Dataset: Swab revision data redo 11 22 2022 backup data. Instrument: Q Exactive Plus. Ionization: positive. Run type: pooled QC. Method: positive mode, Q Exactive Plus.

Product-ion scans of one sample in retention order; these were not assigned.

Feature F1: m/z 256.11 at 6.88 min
- > 20 %: 57.0707 / 71.0860 / 85.1013 / 85.9750 / 200.0785 / 256.1092

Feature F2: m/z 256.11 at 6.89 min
- > 20 %: 57.0706 / 71.0861 / 200.0770 / 256.1098

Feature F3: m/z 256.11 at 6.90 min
- > 20 %: 57.0704 / 71.0862 / 77.0758 / 82.0197 / 200.0795 / 228.0727 / 256.1068

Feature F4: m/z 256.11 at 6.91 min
- > 20 %: 57.0706 / 66.8853 / 88.0762 / 98.0603

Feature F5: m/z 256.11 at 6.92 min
- > 20 %: 57.0706 / 71.0863 / 86.0604 / 115.8764 / 192.9901 / 200.0794 / 212.1079 / 228.0732 / 256.1121

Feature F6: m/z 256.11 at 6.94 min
- > 20 %: 57.0706 / 85.9388 / 136.8955 / 138.0268 / 178.9681 / 191.0251 / 200.0797 / 220.8667 / 233.0147 / 256.1068

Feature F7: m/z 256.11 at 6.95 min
- > 20 %: 57.0706 / 62.8989 / 66.8953 / 67.0547 / 71.0865 / 137.0232 / 152.0678 / 181.7913 / 238.8760 / 256.1082

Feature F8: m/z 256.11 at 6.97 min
- > 20 %: 57.0706 / 60.0812 / 71.0860 / 88.0761 / 172.8395 / 200.0795 / 211.1438

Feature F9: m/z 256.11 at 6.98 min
- > 20 %: 71.0862 / 77.9846 / 85.8746 / 141.1565 / 141.9588 / 228.0743 / 256.1102

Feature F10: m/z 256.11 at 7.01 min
- > 20 %: 57.0706 / 95.0859 / 98.0599 / 200.0773 / 228.9780

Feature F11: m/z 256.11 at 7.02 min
- > 20 %: 57.0706 / 200.0793

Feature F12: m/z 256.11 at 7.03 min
- > 20 %: 55.9242 / 57.0706 / 84.0809 / 102.9259 / 138.0264 / 182.0684 / 200.0780 / 256.1105
